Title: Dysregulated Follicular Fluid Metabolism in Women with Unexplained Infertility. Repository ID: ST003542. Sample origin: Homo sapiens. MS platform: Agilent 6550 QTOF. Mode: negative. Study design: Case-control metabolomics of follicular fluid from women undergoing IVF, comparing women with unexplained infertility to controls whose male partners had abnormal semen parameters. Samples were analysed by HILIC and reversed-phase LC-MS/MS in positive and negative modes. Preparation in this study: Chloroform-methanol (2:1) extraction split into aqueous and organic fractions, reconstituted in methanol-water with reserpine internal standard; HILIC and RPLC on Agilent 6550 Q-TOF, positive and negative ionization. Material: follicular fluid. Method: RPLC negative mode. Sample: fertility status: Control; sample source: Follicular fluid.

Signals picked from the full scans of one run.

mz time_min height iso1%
188.979 18.06 6.6e2 -
130.921 18.06 6.0e2 -
165.835 18.08 6.1e2 -
252.893 18.08 5.8e2 -
141.865 18.09 8.3e2 -
230.834 18.09 5.3e2 -
136.859 18.09 5.3e2 -
121.025 18.09 4.3e2 -
172.952 18.11 1.2e3 -
178.973 18.11 8.0e2 -
279.847 18.11 6.4e2 -
162.012 18.11 5.1e2 -
154.987 18.14 6.8e2 -
142.912 18.14 3.6e2 -
234.857 18.14 3.5e2 -
180.984 18.16 1.1e3 -
270.795 18.16 5.7e2 -
168.986 18.16 4.6e2 -
208.851 18.16 4.3e2 -
230.875 18.16 3.5e2 -
172.875 18.18 6.4e2 -
148.945 18.18 5.9e2 -
228.841 18.19 7.0e2 -
320.734 18.19 3.8e2 -
170.878 18.21 1.5e3 -
202.824 18.21 6.0e2 -
187.865 18.21 5.8e2 -
150.975 18.21 4.9e2 -
115.917 18.23 8.9e2 -
194.985 18.23 5.4e2 -
260.918 18.23 4.8e2 -
181.891 18.23 4.0e2 -
132.878 18.24 1.5e3 -
268.904 18.24 5.9e2 -
132.882 18.26 1.9e3 -
162.994 18.26 5.2e2 -
256.818 18.28 8.3e2 -
218.982 18.28 5.6e2 -
315.827 18.29 5.0e2 -
128.991 18.29 3.6e2 -
143.883 18.31 1.7e3 -
143.862 18.31 7.1e2 -
286.873 18.31 5.3e2 -
186.994 18.31 5.0e2 -
172.876 18.35 6.8e2 -
270.795 18.35 4.1e2 -
138.916 18.36 1.1e3 -
178.970 18.36 8.4e2 -
141.865 18.36 8.4e2 -
252.893 18.36 5.1e2 -
142.986 18.36 4.4e2 -
136.980 18.36 3.8e2 -
144.940 18.38 8.8e2 -
260.780 18.38 6.2e2 -
140.952 18.38 5.4e2 -
314.864 18.38 3.8e2 -
214.921 18.40 6.6e2 -
253.819 18.40 5.3e2 -
258.914 18.40 5.3e2 -
171.014 18.41 5.0e2 -
310.906 18.41 4.3e2 -
152.879 18.43 8.3e2 -
236.906 18.43 8.1e2 -
228.954 18.43 8.0e2 -
204.953 18.43 7.6e2 -
186.868 18.43 6.8e2 -
155.905 18.43 3.4e2 -
265.844 18.45 7.2e2 -
230.832 18.46 5.0e2 -
268.906 18.48 8.4e2 -
232.923 18.48 8.1e2 -
202.797 18.48 6.5e2 -
114.930 18.48 5.2e2 -
200.953 18.48 5.0e2 -
256.812 18.48 4.3e2 -
262.777 18.50 1.2e3 -
116.992 18.50 8.1e2 -
212.889 18.50 8.1e2 -
186.864 18.50 7.0e2 -
242.982 18.50 5.7e2 -
224.991 18.50 3.8e2 -
151.915 18.50 3.4e2 -
212.992 18.50 3.2e2 -
110.904 18.51 9.4e2 -
210.939 18.51 6.3e2 -
312.905 18.51 4.4e2 -
278.931 18.51 4.2e2 -
266.849 18.51 3.1e2 -
194.980 18.51 2.9e2 -
218.925 18.55 1.3e3 -
192.881 18.55 7.5e2 -
260.776 18.55 5.8e2 -
162.996 18.56 7.0e2 -
187.865 18.56 5.1e2 -
238.886 18.56 4.7e2 -
196.937 18.56 4.7e2 -
178.836 18.56 4.4e2 -
137.018 18.56 4.3e2 -
202.823 18.58 7.4e2 -
228.843 18.58 7.0e2 -
250.897 18.58 7.0e2 -
220.977 18.58 5.6e2 -
186.949 18.58 3.4e2 -
228.956 18.60 6.3e2 -
142.988 18.60 5.2e2 -
258.815 18.60 4.5e2 -
135.892 18.60 4.1e2 -
215.863 18.60 3.8e2 -
128.993 18.60 3.8e2 -
291.001 18.60 3.6e2 -
121.027 18.60 3.1e2 -
260.781 18.61 8.8e2 -
216.916 18.61 7.2e2 -
314.874 18.61 4.4e2 -
206.818 18.61 3.4e2 -
132.881 18.63 2.1e3 -
202.955 18.63 1.2e3 -
232.925 18.63 9.2e2 -
186.869 18.63 7.3e2 -
148.946 18.63 5.6e2 -
120.933 18.65 6.3e2 -
229.868 18.65 4.7e2 -
284.260 18.65 3.2e2 -
256.816 18.66 6.2e2 -
186.995 18.66 3.6e2 -
226.991 18.66 3.5e2 -
208.898 18.68 9.7e2 -
254.763 18.68 7.0e2 -
306.932 18.68 6.1e2 -
126.899 18.68 4.2e2 -
270.796 18.68 4.2e2 -
278.935 18.68 4.0e2 -
210.927 18.70 5.3e2 -
108.985 18.70 5.1e2 -
129.885 18.70 4.0e2 -
332.906 18.71 5.3e2 -
151.915 18.71 4.5e2 -
180.969 18.75 1.6e3 -
202.799 18.75 7.0e2 -
181.893 18.75 3.7e2 -
210.837 18.76 4.7e2 -
256.943 18.76 4.1e2 -
178.835 18.76 4.0e2 -
302.983 18.76 3.3e2 -
148.943 18.76 3.2e2 -
173.838 18.76 3.1e2 -
256.761 18.78 1.0e3 -
144.939 18.78 8.2e2 -
182.982 18.78 5.6e2 -
168.986 18.78 5.5e2 -
332.912 18.78 5.4e2 -
140.950 18.78 4.9e2 -
235.925 18.78 4.3e2 -
248.989 18.78 3.2e2 -
346.883 18.80 1.1e3 -
204.820 18.80 6.8e2 -
258.758 18.80 6.7e2 -
220.978 18.80 6.2e2 -
250.890 18.80 5.3e2 -
220.839 18.81 9.7e2 -
250.896 18.81 6.4e2 -
236.973 18.81 3.5e2 -
158.917 18.83 7.5e2 -
168.829 18.83 7.4e2 -
263.845 18.83 6.2e2 -
187.868 18.83 5.4e2 -
150.977 18.83 4.1e2 -
150.856 18.85 1.4e3 -
264.775 18.85 8.5e2 -
110.922 18.85 4.0e2 -
258.813 18.86 9.9e2 -
268.908 18.86 8.2e2 -
115.916 18.86 6.5e2 -
178.840 18.86 5.0e2 -
214.921 18.86 4.4e2 -
136.910 18.86 3.0e2 -
141.885 18.88 2.2e3 -
116.992 18.88 8.1e2 -
256.947 18.88 7.0e2 -
267.841 18.88 3.9e2 -
206.863 18.88 3.8e2 -
310.907 18.88 3.7e2 -
176.957 18.88 3.5e2 -
268.791 18.90 6.4e2 -
170.880 18.91 1.0e3 -
281.242 18.91 5.1e2 -
168.985 18.91 4.9e2 -
300.987 18.91 3.8e2 -
252.887 18.95 4.7e2 -
228.984 18.95 4.6e2 -
214.850 18.95 4.1e2 -
216.984 18.95 3.4e2 -
312.905 18.96 5.6e2 -
260.921 18.96 4.5e2 -
181.833 18.96 4.3e2 -
175.835 18.96 4.3e2 -
194.981 18.96 4.1e2 -
180.854 18.96 3.7e2 -
126.999 18.96 2.8e2 -
246.922 18.98 6.1e2 -
158.915 18.98 6.1e2 -
172.877 18.98 4.8e2 -
315.827 18.98 4.5e2 -
258.915 19.00 7.3e2 -
210.944 19.00 6.2e2 -
187.867 19.00 4.9e2 -
209.828 19.00 4.1e2 -
276.881 19.00 3.6e2 -
154.951 19.01 1.1e3 -
230.981 19.01 7.3e2 -
228.841 19.01 5.9e2 -
162.991 19.01 5.1e2 -
121.026 19.01 4.9e2 -
192.884 19.03 8.3e2 -
260.782 19.03 7.0e2 -
298.899 19.03 3.6e2 -
152.875 19.05 8.1e2 -
144.942 19.05 7.9e2 -
178.953 19.05 6.5e2 -
218.983 19.05 6.0e2 -
228.954 19.05 5.4e2 -
136.980 19.05 2.6e2 -
346.880 19.06 8.9e2 -
246.919 19.06 6.0e2 -
230.840 19.06 5.1e2 -
216.986 19.06 4.8e2 -
112.902 19.08 7.9e2 -
125.869 19.08 7.6e2 -
256.946 19.08 5.3e2 -
226.989 19.08 3.7e2 -
268.794 19.10 8.0e2 -
248.918 19.10 4.9e2 -
320.737 19.10 4.6e2 -
148.946 19.10 4.0e2 -
264.985 19.10 4.0e2 -
256.231 19.10 3.7e2 -
159.842 19.11 8.8e2 -
216.917 19.11 7.2e2 -
312.877 19.11 4.8e2 -
130.959 19.11 3.6e2 -
186.868 19.15 8.9e2 -
208.898 19.15 7.7e2 -
206.817 19.15 4.8e2 -
112.918 19.15 3.1e2 -
172.835 19.16 2.1e3 -
180.983 19.16 9.4e2 -
270.791 19.16 5.7e2 -
146.983 19.16 4.1e2 -
176.993 19.16 3.9e2 -
154.953 19.18 1.3e3 -
129.888 19.18 7.6e2 -
152.879 19.18 6.6e2 -
170.985 19.18 5.5e2 -
202.823 19.18 5.0e2 -
180.969 19.20 1.6e3 -
218.924 19.20 1.1e3 -
242.981 19.20 6.2e2 -
143.862 19.20 5.9e2 -
224.990 19.20 4.0e2 -
202.955 19.21 1.1e3 -
136.860 19.21 6.9e2 -
162.995 19.21 6.7e2 -
220.977 19.21 5.2e2 -
202.913 19.21 4.9e2 -
164.994 19.21 3.5e2 -
151.916 19.21 3.4e2 -
232.924 19.23 1.1e3 -
272.900 19.23 1.0e3 -
192.986 19.23 8.3e2 -
250.894 19.23 5.3e2 -
194.984 19.23 4.5e2 -
186.994 19.23 3.2e2 -
334.990 19.23 3.1e2 -
152.852 19.23 3.0e2 -
132.917 19.25 1.0e3 -
346.885 19.25 1.0e3 -
181.892 19.25 5.1e2 -
178.853 19.25 3.2e2 -
254.932 19.26 1.6e3 -
252.936 19.26 1.0e3 -
145.879 19.26 4.7e2 -
314.871 19.26 4.7e2 -
220.841 19.28 1.2e3 -
176.912 19.28 1.1e3 -
331.913 19.28 7.5e2 -
296.902 19.28 7.3e2 -
135.891 19.28 5.9e2 -
212.851 19.28 5.5e2 -
258.992 19.28 4.5e2 -
242.978 19.28 4.3e2 -
126.999 19.28 3.2e2 -
180.852 19.30 5.4e2 -
279.226 19.30 3.3e2 -
120.935 19.31 6.3e2 -
222.835 19.31 4.8e2 -
261.808 19.31 4.7e2 -
210.837 19.31 4.6e2 -
216.984 19.31 4.2e2 -
158.917 19.36 9.1e2 -
263.847 19.36 4.9e2 -
310.909 19.36 4.2e2 -
312.847 19.36 3.6e2 -
267.842 19.36 2.8e2 -
265.843 19.37 6.4e2 -
165.833 19.37 5.9e2 -
252.985 19.37 5.3e2 -
200.956 19.37 5.0e2 -
188.994 19.37 3.2e2 -
228.955 19.39 5.4e2 -
180.855 19.39 5.0e2 -
236.990 19.39 4.2e2 -
264.776 19.41 9.8e2 -
176.909 19.41 8.7e2 -
232.920 19.41 8.2e2 -
222.915 19.41 6.9e2 -
126.899 19.41 5.6e2 -
177.854 19.41 5.2e2 -
246.921 19.42 7.1e2 -
254.764 19.42 6.6e2 -
140.954 19.42 4.7e2 -
178.953 19.44 6.9e2 -
202.915 19.44 5.1e2 -
126.999 19.44 4.1e2 -
158.975 19.44 3.3e2 -
317.825 19.44 3.1e2 -
132.882 19.46 2.4e3 -
168.986 19.46 6.4e2 -
260.924 19.46 6.2e2 -
208.842 19.46 3.8e2 -
198.996 19.46 2.8e2 -
210.945 19.47 6.4e2 -
170.983 19.47 6.1e2 -
218.983 19.47 5.8e2 -
356.911 19.47 5.1e2 -
176.833 19.49 1.0e3 -
154.988 19.49 5.7e2 -
111.006 19.49 3.9e2 -
176.855 19.49 3.4e2 -
208.929 19.51 1.1e3 -
278.934 19.51 5.1e2 -
196.980 19.51 3.3e2 -
260.783 19.54 7.2e2 -
256.816 19.54 7.2e2 -
237.082 19.54 4.4e2 -
224.991 19.54 4.3e2 -
208.897 19.56 8.2e2 -
168.830 19.56 8.1e2 -
150.880 19.56 6.8e2 -
228.845 19.56 5.0e2 -
279.851 19.56 5.0e2 -
216.985 19.56 4.1e2 -
168.944 19.57 1.0e3 -
258.815 19.57 8.0e2 -
268.792 19.57 7.1e2 -
154.947 19.59 1.1e3 -
230.979 19.59 5.4e2 -
302.980 19.59 2.7e2 -
180.984 19.61 8.8e2 -
214.918 19.61 6.0e2 -
190.886 19.61 5.1e2 -
209.830 19.61 3.9e2 -
171.015 19.62 5.3e2 -
140.951 19.62 4.8e2 -
143.863 19.62 4.5e2 -
186.993 19.62 3.9e2 -
132.865 19.64 1.3e3 -
296.903 19.64 7.4e2 -
192.882 19.64 6.0e2 -
127.866 19.64 4.3e2 -
261.805 19.64 4.2e2 -
235.925 19.64 3.7e2 -
288.871 19.64 3.4e2 -
148.943 19.66 4.5e2 -
276.987 19.66 4.4e2 -
121.026 19.66 4.1e2 -
217.845 19.67 7.6e2 -
288.867 19.67 4.9e2 -
320.737 19.67 4.4e2 -
216.981 19.67 3.9e2 -
137.020 19.67 3.2e2 -
212.886 19.69 7.3e2 -
348.880 19.69 6.1e2 -
306.931 19.69 5.5e2 -
237.084 19.69 4.1e2 -
178.973 19.71 6.6e2 -
266.791 19.71 5.6e2 -
118.023 19.71 5.2e2 -
214.849 19.71 4.0e2 -
220.979 19.71 3.9e2 -
150.944 19.71 3.3e2 -
176.912 19.74 1.0e3 -
260.918 19.74 4.1e2 -
263.845 19.76 5.6e2 -
180.853 19.76 5.1e2 -
281.242 19.76 4.8e2 -
202.914 19.76 4.2e2 -
278.937 19.76 4.2e2 -
224.991 19.76 4.1e2 -
244.980 19.76 4.1e2 -
110.922 19.76 3.9e2 -
